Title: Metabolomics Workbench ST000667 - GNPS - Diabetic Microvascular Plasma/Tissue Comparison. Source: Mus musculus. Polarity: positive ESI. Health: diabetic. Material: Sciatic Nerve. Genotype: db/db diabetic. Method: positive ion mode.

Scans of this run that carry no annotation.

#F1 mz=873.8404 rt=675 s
#m/z|abundance
576.5029|100
574.4907|56
600.5085|53
856.7342|48
602.5191|46
575.5012|44
688.6264|32
599.5018|26
573.4829|25
591.5671|24
601.5208|21
838.7283|13
184.0727|7
577.5072|7
578.5122|5
843.7662|5
589.5569|4
687.6178|4
617.5848|4
59.0631|4

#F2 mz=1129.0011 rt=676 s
#m/z|abundance
1129.0000|100
855.7373|54
573.4836|16
577.5125|15
599.4952|13
575.4990|11
829.7162|9
603.5283|7
837.7269|6
601.5164|4
1111.9752|3
261.2210|3
857.7585|2
551.4988|2

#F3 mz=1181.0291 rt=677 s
#m/z|abundance
1181.0326|100
881.7540|39
601.5161|18
883.7679|14
599.4991|12
603.5321|11
1164.0068|5
577.5153|3
879.7340|2
907.7687|2
605.5435|1
575.4956|1

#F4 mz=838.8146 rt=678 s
#m/z|abundance
565.5504|100
838.8059|50
537.5205|28
821.7938|12
551.4994|11
579.5253|6
593.5812|4
791.5426|3
773.5369|3

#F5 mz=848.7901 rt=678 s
#m/z|abundance
575.4971|100
549.4822|33
577.5145|31
551.4962|31
603.5290|7

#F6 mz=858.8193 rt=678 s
#m/z|abundance
858.8226|100
561.5589|72
559.5429|39
841.8087|11
563.5797|9
369.3489|9
738.5784|9
841.7674|9
601.5052|7
575.5070|6
756.5831|6
535.5425|6
370.3528|6
561.4941|5
737.5872|5
673.6140|5
585.5668|4
247.2395|4
195.0334|4
195.0266|4
573.4850|3
184.0742|3
559.4824|3
309.2029|3
798.5838|3
798.6064|3
263.2393|3
587.5539|3
561.6024|3
265.2560|2

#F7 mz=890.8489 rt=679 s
#m/z|abundance
591.5663|100
890.8394|98
593.5811|54
617.5818|28
589.5494|24
603.5305|15
873.8190|13
619.5972|8
575.4973|6
563.5362|4
605.5496|4

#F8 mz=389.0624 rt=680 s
#m/z|abundance
195.0371|100
116.9687|25
371.0562|19
134.9785|3

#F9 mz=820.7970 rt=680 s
#m/z|abundance
820.8021|100
547.5410|60
521.5240|38
547.4616|37
575.5043|28
549.4890|27
549.5554|20
523.4700|13
575.5895|10
762.5917|10
521.4593|7
577.5229|7
549.5814|6
533.5355|6
762.5727|5
635.5797|4
563.5676|4
535.5362|4
519.5086|4
184.0718|3
803.6970|2
393.0276|2
603.5330|2
575.5385|2
313.2744|2
551.9056|2
551.5012|2

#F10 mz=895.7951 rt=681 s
#m/z|abundance
895.8005|100
822.7727|3
822.8135|2
756.7430|2
552.4943|2
613.5028|1
575.5090|1

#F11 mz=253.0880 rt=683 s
#m/z|abundance
195.0362|100
116.9688|78
59.0637|38
253.0894|12
134.9795|7
114.9547|3
88.9382|3

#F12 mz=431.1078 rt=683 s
#m/z|abundance
237.0835|100
195.0358|75
116.9684|24
431.1098|12
134.9814|5

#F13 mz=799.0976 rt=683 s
#m/z|abundance
411.0461|100
217.0177|65
605.0755|31
799.0966|13
393.0334|4
587.0626|4

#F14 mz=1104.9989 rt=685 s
#m/z|abundance
1104.9987|100
910.9055|28
577.5173|26
575.5002|20
831.7361|18
551.4990|17
549.4837|13
1087.9768|5
910.7905|4
909.9011|4
868.8444|3
579.5340|2
805.7113|2
547.4640|1
940.8768|1
910.7597|1
603.5270|1
909.7631|1
1087.9105|1

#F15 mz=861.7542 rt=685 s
#m/z|abundance
853.8402|100
780.7549|59
562.5587|58
861.7643|40
561.5608|34
564.5833|14
714.7061|11
564.5104|11
724.7006|10
676.6340|9
588.5817|9
844.8224|8
589.5925|8
587.5689|8
590.6006|8
602.5370|7
588.4874|6
563.5656|5
265.2472|4
59.0661|4
601.5172|3
590.5687|3
576.4952|3
576.5198|3
563.5187|3
853.7770|3

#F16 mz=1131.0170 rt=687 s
#m/z|abundance
1131.0157|100
857.7506|31
577.5146|27
575.4991|18
601.5154|15
603.5305|9
831.7408|8
1113.9944|5
991.8567|2
551.5002|2
573.4831|2
966.8422|2
605.5441|2
829.7233|2
549.4870|2
579.5310|1
839.7403|1

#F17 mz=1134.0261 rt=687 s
#m/z|abundance
1134.0250|100
939.8221|18
859.7626|14
897.9008|13
860.7606|11
578.5131|10
577.5165|9
855.8508|9
579.5228|8
854.8483|5
603.5151|5
853.8422|5
602.5102|5
834.7574|5
1130.3827|3
605.5440|3
576.5139|3
1116.9817|3
833.7438|3
991.8555|3
575.4993|3
580.5246|3
576.4917|2
832.7320|2
601.5143|2
862.7845|2
608.5543|2
253.0876|1
607.5682|1
552.5026|1
604.5312|1
966.8294|1
858.7516|1
606.5390|1
1073.7739|1
574.4797|1

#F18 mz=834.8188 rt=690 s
#m/z|abundance
834.8214|100
535.5406|71
561.5561|71
563.5729|11
533.5275|5
747.4727|4
575.5063|3
817.7955|3
747.5056|2

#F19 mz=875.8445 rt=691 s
#m/z|abundance
576.5037|100
602.5189|81
578.5193|60
575.5008|54
577.5142|36
601.5156|36
690.6443|30
604.5351|25
858.7612|15
603.5294|9
574.4874|4

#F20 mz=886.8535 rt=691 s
#m/z|abundance
886.8551|100
589.5891|59
587.5715|48
601.5194|15
589.5128|14
587.4963|11
869.8381|8
869.8077|5
578.5204|4
869.7411|3
599.4954|3
613.5841|3
573.4780|3
585.6906|3
613.4733|2
561.5515|2
869.7612|2
602.5255|2
603.5131|2
604.5419|2

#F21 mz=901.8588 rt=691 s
#m/z|abundance
602.5199|100
601.5167|57
604.5347|56
603.5315|31
884.7717|20
600.5032|4

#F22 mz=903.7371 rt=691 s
#m/z|abundance
604.5331|100
603.5294|53
903.7290|29
602.5220|10
606.5494|10
886.7964|7
605.5471|5
601.5129|4

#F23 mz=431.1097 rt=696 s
#m/z|abundance
237.0824|100
195.0351|79
116.9680|19
431.1113|14
134.9797|4

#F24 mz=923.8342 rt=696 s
#m/z|abundance
923.8317|100
650.6179|2
850.8127|1
920.8604|1
841.7120|1

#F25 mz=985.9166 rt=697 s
#m/z|abundance
985.9123|100
903.7256|23
59.0635|7
903.8554|6
903.6542|1
217.0108|1
863.8287|1

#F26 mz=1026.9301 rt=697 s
#m/z|abundance
1026.9277|100
729.6766|15
601.5098|11
195.0375|9
701.6379|7
727.6617|6
573.4839|6
599.4978|5
1009.8964|5
727.6303|4
968.8583|4
941.8338|3
944.8638|3
729.6487|3
1009.9727|3
968.8899|3
1008.9705|2
755.6882|2
1009.8426|1
1009.9368|1
731.7247|1
573.4737|1
137.1404|1
196.0321|1
729.7065|1
703.6326|1

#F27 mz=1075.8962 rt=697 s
#m/z|abundance
881.8733|100
1075.8915|27
993.8669|11
881.7476|5

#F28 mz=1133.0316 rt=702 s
#m/z|abundance
1133.0272|100
577.5137|18
575.5034|15
579.5288|14
605.5489|13
938.9362|12
968.8600|11
859.7736|8
603.5308|7
831.7411|4
1115.9823|4
551.4867|4
896.8982|4
549.4876|3
833.7473|3
859.8066|3
937.9310|3
859.7438|3
607.5613|2
882.8854|2
938.8302|2
1072.8174|1
993.8711|1
967.8465|1
968.8127|1
854.8414|1
1129.3911|1
1115.6974|1
1072.7542|1
1072.9159|1
579.5612|1
603.5028|1
603.5643|1
831.7049|1
659.6295|1
906.7438|1

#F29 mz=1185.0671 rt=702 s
#m/z|abundance
1185.0601|100
885.7828|25
603.5313|17
601.5148|12
883.7653|11
605.5439|11
911.7965|5
1168.0322|5
887.7975|4
575.5002|2
631.5545|2
629.5422|2
577.5167|1
1020.8928|1
1167.8721|1
857.7535|1

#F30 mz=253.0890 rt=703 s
#m/z|abundance
195.0362|100
116.9686|76
59.0638|33
253.0879|10
134.9796|7
114.9529|4
152.9895|3
88.9373|3
